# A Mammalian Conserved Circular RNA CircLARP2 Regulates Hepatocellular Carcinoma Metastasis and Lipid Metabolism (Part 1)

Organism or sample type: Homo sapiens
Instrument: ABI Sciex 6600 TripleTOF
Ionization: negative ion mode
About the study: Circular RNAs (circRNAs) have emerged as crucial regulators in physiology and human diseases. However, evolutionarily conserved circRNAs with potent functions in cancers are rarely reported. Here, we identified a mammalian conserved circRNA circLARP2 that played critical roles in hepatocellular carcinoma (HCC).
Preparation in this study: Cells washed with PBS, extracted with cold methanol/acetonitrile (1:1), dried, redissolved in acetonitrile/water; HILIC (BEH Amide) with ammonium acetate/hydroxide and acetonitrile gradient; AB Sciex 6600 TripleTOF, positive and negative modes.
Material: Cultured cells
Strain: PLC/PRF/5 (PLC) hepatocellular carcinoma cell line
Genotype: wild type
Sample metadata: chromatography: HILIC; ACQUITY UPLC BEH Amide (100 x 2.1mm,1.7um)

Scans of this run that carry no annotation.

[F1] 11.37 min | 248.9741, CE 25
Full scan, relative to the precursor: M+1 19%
248.9740 100
112.9850 2

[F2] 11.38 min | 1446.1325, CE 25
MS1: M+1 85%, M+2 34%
255.2337 100
281.2495 65
700.5310 52
674.5164 15
436.2860 8
462.3027 6

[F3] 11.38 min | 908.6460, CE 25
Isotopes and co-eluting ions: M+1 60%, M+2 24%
112.9849 100
281.2496 75
255.2341 72
848.6199 60
331.2657 32
359.2979 27
385.3150 21
305.2493 17
754.4493 9
118.0773 9

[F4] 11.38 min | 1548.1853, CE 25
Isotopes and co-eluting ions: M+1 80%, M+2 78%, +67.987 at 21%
357.2813 100
776.5740 37
281.2501 27
802.5776 18
327.2364 15
756.5967 13
269.2484 10
255.2337 9
716.5528 8
777.5662 8

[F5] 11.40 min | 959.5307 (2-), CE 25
290.0896 100
87.0079 50
959.5286 21
291.0913 14
891.5926 14
301.8982 13
142.0502 11
1621.0040 9
174.9564 9
242.4728 8

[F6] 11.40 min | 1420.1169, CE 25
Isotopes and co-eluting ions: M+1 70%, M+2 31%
255.2338 100
674.5140 43
281.2497 10
700.5316 9
436.2864 8
227.2015 5

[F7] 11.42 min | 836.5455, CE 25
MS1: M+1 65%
305.2497 100
281.2495 48
768.5573 37
283.2652 32
255.2341 26
700.5300 24
307.2653 18
140.0113 5
480.3123 4

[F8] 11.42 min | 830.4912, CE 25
281.2498 100
830.4890 39
770.5724 25
520.2385 10
255.2339 10
279.2337 8
546.2536 6

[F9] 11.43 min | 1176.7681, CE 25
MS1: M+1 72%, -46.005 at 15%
179.0560 100
1130.7656 100
161.0455 90
89.0237 88
101.0238 77
221.0672 58
143.0346 50
806.6526 40
119.0341 37
113.0239 36

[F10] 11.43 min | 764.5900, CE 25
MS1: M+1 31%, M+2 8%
255.2338 100
331.2654 43
704.5626 39
303.2338 11
466.3316 7
450.3019 4

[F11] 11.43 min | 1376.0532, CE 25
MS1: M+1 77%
255.2336 100
281.2498 62
700.5322 33
674.5134 30
436.2844 13
255.2618 6
227.2044 6
418.2740 5
1215.8721 4

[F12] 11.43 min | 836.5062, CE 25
305.2496 100
281.2493 59
283.2657 39
700.5314 38
768.5558 35
255.2341 26
307.2660 15
480.3112 6
790.4996 5
196.0387 5

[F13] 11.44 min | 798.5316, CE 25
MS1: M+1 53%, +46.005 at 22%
281.2495 100
730.5419 46
267.2339 32
269.2484 31
306.2530 16
295.2647 16
283.2660 14
305.2498 8
255.2337 7
281.2823 7

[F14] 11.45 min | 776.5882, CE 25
357.2814 100
329.2498 86
255.2339 75
269.2495 60
716.5631 48
303.2338 22
327.2349 22
464.3160 17
253.2178 14
436.2863 11

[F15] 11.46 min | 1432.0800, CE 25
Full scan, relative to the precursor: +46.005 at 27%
281.2496 100
700.5323 29
730.5436 27
255.2340 19
267.2340 18
269.2493 12
436.2858 5
295.2657 5

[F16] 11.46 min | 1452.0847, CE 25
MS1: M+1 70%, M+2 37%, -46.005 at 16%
303.2340 100
281.2496 78
750.5485 44
700.5318 29
255.2337 18
464.3152 13
301.9021 6
259.2443 6
436.2860 6
282.2546 5

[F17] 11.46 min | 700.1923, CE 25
281.2496 100
255.2338 26
436.2846 8

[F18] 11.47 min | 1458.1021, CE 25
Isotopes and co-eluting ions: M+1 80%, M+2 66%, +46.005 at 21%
281.2497 100
700.5331 29
255.2341 15
295.2650 12
756.5627 10
267.2336 4

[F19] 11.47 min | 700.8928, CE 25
281.2496 100
255.2339 25
282.2528 12
436.2852 7

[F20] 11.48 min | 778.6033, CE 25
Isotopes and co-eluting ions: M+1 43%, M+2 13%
269.2496 100
718.5782 48
255.2338 29
357.2813 25
330.2534 20
329.2500 15
331.2575 11
466.3329 8
303.2346 5

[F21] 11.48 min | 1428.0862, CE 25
281.2496 100
726.5482 20
700.5326 19
255.2337 11
462.3014 6
436.2854 4

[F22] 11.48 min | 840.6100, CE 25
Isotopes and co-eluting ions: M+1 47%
303.2339 100
780.5930 65
307.2659 47
333.2816 28
494.3632 11
305.2502 10
753.5409 8
281.2482 7
331.2657 6
283.2660 6

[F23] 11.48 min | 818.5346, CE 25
303.2340 100
281.2498 51
758.5930 43
750.5496 32
282.2535 21
464.3190 12
269.2488 10
283.2585 10
308.2695 9
255.2341 8

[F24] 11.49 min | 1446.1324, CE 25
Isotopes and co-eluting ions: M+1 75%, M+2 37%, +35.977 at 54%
281.2495 100
700.5309 46
255.2335 17
436.2843 6
282.2530 5

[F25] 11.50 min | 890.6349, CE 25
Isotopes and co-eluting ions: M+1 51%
355.2657 100
339.3284 36
830.6119 33
152.9956 21
475.3229 16
803.5576 14
492.3509 14
311.2763 13
78.9582 9
493.3307 8

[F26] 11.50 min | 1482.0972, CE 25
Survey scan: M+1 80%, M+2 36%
303.2344 100
281.2498 73
750.5439 43
730.5463 24
267.2334 17
464.3117 13
282.2522 11
269.2503 10
700.5372 9
255.2337 8

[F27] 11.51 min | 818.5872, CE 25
303.2341 100
750.5482 32
281.2494 32
758.5908 25
464.3152 11
282.2522 9
280.2377 7
279.2345 7
259.2453 6
308.2684 6

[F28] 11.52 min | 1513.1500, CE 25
281.2495 100
700.5340 26
701.5378 24
282.2539 22
255.2359 14
436.2843 9
932.9056 8
312.0396 7
1111.9625 7
253.2178 7

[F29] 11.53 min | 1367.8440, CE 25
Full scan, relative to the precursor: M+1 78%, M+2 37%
301.9512 100
113.0237 78
161.0448 51
329.8954 40
1291.8994 38
720.5566 38
1088.8687 35
82.0463 35
262.9905 33

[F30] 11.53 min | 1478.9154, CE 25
281.2496 100
303.2343 56
329.2504 55
282.2525 27
777.5695 21
776.5629 19
290.0889 18
330.2543 17
304.2377 17
750.5468 15
